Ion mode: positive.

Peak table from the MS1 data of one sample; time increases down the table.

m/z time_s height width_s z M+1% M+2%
410.265 346 8.4e3 4 1 27 -
225.911 346 3.5e3 40 - - -
474.258 346 9.6e3 3 1 25 -
490.222 346 9.4e3 3 1 26 -
434.266 346 6.6e3 3 1 33 -
311.257 346 6.4e3 4 1 22 -
245.615 347 9.8e3 4 2 27 -
416.339 347 7.8e3 4 1 27 -
257.979 347 3.7e3 2 - - -
492.273 347 3.0e3 3 2 47 -
595.265 348 1.2e4 4 1 25 -
494.727 348 7.6e3 2 - - -
258.133 348 2.9e3 3 - - -
308.616 348 1.7e4 3 2 32 -
242.285 348 1.6e4 2 1 17 -
275.644 348 8.6e3 8 2 24 -
513.297 348 7.2e3 3 2 60 -
300.626 348 6.3e3 5 1 25 -
532.274 348 6.0e3 3 - - -
457.231 348 5.4e3 3 1 23 -
562.299 348 5.3e3 4 1 37 22
317.111 348 4.0e3 4 - - -
282.907 348 3.8e3 4 - - -
374.317 348 3.7e3 4 - - -
601.279 348 3.4e3 3 - - -
258.650 348 8.5e3 4 1 25 -
476.313 348 6.6e3 4 1 26 -
532.279 348 6.1e3 4 - - -
236.999 348 3.2e3 10 - - -
317.611 348 2.9e3 3 - - -
504.303 349 2.9e3 4 - - -
255.193 350 2.3e4 3 1 12 -
482.324 350 2.1e4 4 1 26 5
217.104 350 3.0e3 2 - - -
282.903 350 4.0e3 7 - - -
304.300 351 1.9e4 3 1 24 -
277.236 351 8.1e3 4 - - -
361.273 351 8.4e3 7 1 27 -
322.293 351 4.3e3 4 1 19 -
273.955 351 4.0e3 12 - - -
321.263 351 1.5e4 3 - - -
169.048 351 4.3e3 3 - - -
659.248 351 4.1e3 4 1 34 -
511.158 352 1.2e4 4 1 25 5
527.131 352 7.3e3 4 1 25 -
256.299 352 4.7e3 4 1 19 -
217.101 352 3.0e3 3 - - -
337.272 353 1.0e4 4 - - -
330.301 353 3.8e3 3 - - -
257.979 353 3.5e3 3 - - -
473.199 353 3.2e3 2 - - -
478.293 353 2.1e4 4 1 25 6
284.295 353 9.1e3 4 1 21 -
760.583 353 7.8e3 41 - - -
167.549 353 3.0e3 53 - - -
415.352 354 1.7e4 3 1 24 -
502.293 354 1.4e4 3 1 27 -
542.320 354 2.3e4 3 1 24 -
321.624 354 5.5e3 4 - - -
621.283 354 3.7e3 4 1 30 -
520.575 354 3.5e3 2 - - -
319.194 354 3.2e3 4 - - -
271.656 355 4.5e3 4 1 26 -
240.102 355 3.5e3 3 - - -
271.660 355 4.1e3 3 - - -
291.646 355 7.7e3 4 2 33 -
81.521 356 1.9e4 117 - - -
215.092 356 5.1e3 68 - - -
169.045 356 4.4e3 31 - - -
440.275 356 7.3e3 3 1 23 -
627.533 356 3.5e3 22 - - -
257.975 357 3.7e3 28 - - -
282.903 357 4.4e3 13 - - -
272.933 357 8.5e3 10 - - -
566.276 357 1.2e4 3 1 33 -
482.551 357 8.4e3 3 - - -
302.616 357 6.8e3 3 2 35 -
269.643 357 6.6e3 3 - - -
583.266 357 3.9e3 3 1 33 -
442.354 357 3.8e3 5 1 32 -
225.911 357 3.4e3 6 - - -
526.293 358 1.9e4 3 1 22 -
635.251 358 3.1e3 4 1 30 -
579.290 358 4.2e3 7 1 33 -
256.954 358 3.0e3 2 - - -
659.247 359 9.3e3 4 1 29 -
603.292 359 1.7e4 4 - - -
303.647 359 1.5e4 3 2 33 -
300.601 359 3.4e3 2 - - -
516.240 359 2.2e4 3 1 21 -
497.196 359 5.7e3 4 1 26 -
540.239 359 4.4e3 2 - - -
457.229 359 3.6e3 4 - - -
761.590 359 3.4e3 14 - - -
652.288 359 2.9e3 3 1 37 -
337.274 360 1.6e4 4 1 21 -
460.281 360 1.3e4 3 1 22 -
478.514 360 1.0e4 2 - - -
479.185 360 7.5e3 4 1 29 -
524.273 360 6.4e3 3 - - -
258.130 360 3.5e3 12 - - -
258.623 360 2.0e4 3 - - -
590.319 360 1.5e4 3 1 28 -
455.185 360 7.8e3 4 1 23 -
250.634 360 3.3e3 3 - - -
530.291 360 5.8e3 3 - - -
318.878 361 1.1e4 1 - - -
101.950 361 9.0e3 2 - - -
231.908 361 8.6e3 24 - - -
319.195 361 6.7e3 4 - - -
229.143 361 3.3e3 8 - - -
526.346 361 1.5e4 3 - - -
518.290 361 1.2e4 3 2 62 -
508.341 361 6.4e3 4 1 26 -
619.259 361 4.8e3 4 1 33 -
308.622 361 4.8e3 4 2 31 -
544.576 361 3.8e3 2 - - -
507.245 361 3.4e3 3 - - -
527.357 361 3.3e3 3 - - -
530.786 361 3.1e3 2 - - -
645.280 361 2.9e3 4 1 29 -
627.296 361 2.0e4 3 1 65 15
459.355 361 2.0e4 3 - - -
457.399 361 1.7e4 3 1 28 -
313.634 361 1.4e4 4 2 43 -
588.313 361 1.2e4 4 1 35 -
551.310 361 1.1e4 3 2 57 -
521.985 361 1.1e4 2 - - -
330.121 361 1.1e4 4 - - -
550.301 361 8.2e3 3 2 57 -
314.305 361 8.2e3 4 1 21 -
531.322 361 6.9e3 3 2 79 -
330.615 361 5.9e3 4 2 37 -
581.798 361 5.3e3 3 2 106 -
610.309 361 4.3e3 4 1 44 44
589.789 361 4.2e3 3 - - -
642.247 361 4.1e3 3 - - -
689.257 361 3.9e3 4 1 39 -
333.621 361 3.8e3 4 2 40 -
786.598 361 3.7e3 41 - - -
372.527 361 3.6e3 3 3 68 -
688.243 361 3.4e3 4 - - -
283.661 361 3.4e3 4 - - -
798.974 361 2.9e3 3 2 87 -
626.270 362 5.4e3 4 - - -
327.076 362 3.9e3 3 - - -
338.110 362 3.2e3 5 - - -
594.264 362 3.3e3 5 - - -
169.048 363 3.7e3 2 - - -
258.133 363 3.3e3 4 - - -
436.282 363 2.4e4 5 1 20 -
225.911 363 3.4e3 6 - - -
472.342 364 1.3e4 3 1 27 -
289.153 364 3.2e3 3 - - -
272.933 364 8.1e3 9 - - -
229.142 365 3.0e3 3 - - -
273.955 365 3.7e3 5 - - -
184.002 366 1.0e4 6 - - -
256.954 366 3.3e3 15 - - -
330.336 366 1.5e4 3 1 20 -
466.293 366 2.0e4 3 1 22 -
151.034 366 4.3e3 12 - - -
149.081 366 3.3e3 29 - - -
386.325 367 7.9e3 3 1 25 -
235.169 367 1.2e4 3 - - -
399.769 367 3.1e3 14 - - -
273.646 368 2.0e4 4 2 30 -
592.291 368 5.6e3 3 1 35 -
528.307 368 5.2e3 3 1 25 -
363.288 368 3.6e3 4 - - -
504.307 368 3.1e3 2 - - -
332.330 368 1.8e4 3 1 24 -
315.623 368 3.3e3 3 - - -
246.623 369 9.6e3 3 - - -
492.240 369 8.2e3 4 1 21 -
530.321 369 1.6e4 4 1 23 -
476.269 369 9.1e3 4 - - -
298.348 369 3.8e3 4 - - -
449.195 369 3.8e3 4 1 27 -
570.353 369 2.1e4 3 1 30 7
304.653 369 5.0e3 4 2 43 -
452.275 369 3.5e3 4 - - -
494.292 370 3.4e3 2 2 53 -
279.233 370 1.9e4 4 - - -
592.334 370 3.9e3 2 - - -
240.099 370 1.3e4 3 1 9 -
459.246 370 1.0e4 3 1 24 -
564.313 370 9.0e3 4 1 33 25
280.170 370 6.5e3 3 2 51 -
598.277 370 5.4e3 3 1 21 -
268.301 370 4.2e3 3 - - -
318.117 370 3.8e3 4 - - -
457.201 370 3.8e3 4 - - -
295.195 370 3.6e3 4 - - -
259.658 370 3.0e3 2 - - -
496.740 370 2.3e4 3 - - -
515.313 370 2.0e4 3 2 52 -
534.293 370 2.0e4 3 1 26 11
597.281 370 1.9e4 3 1 27 6
603.298 370 1.6e4 3 - - -
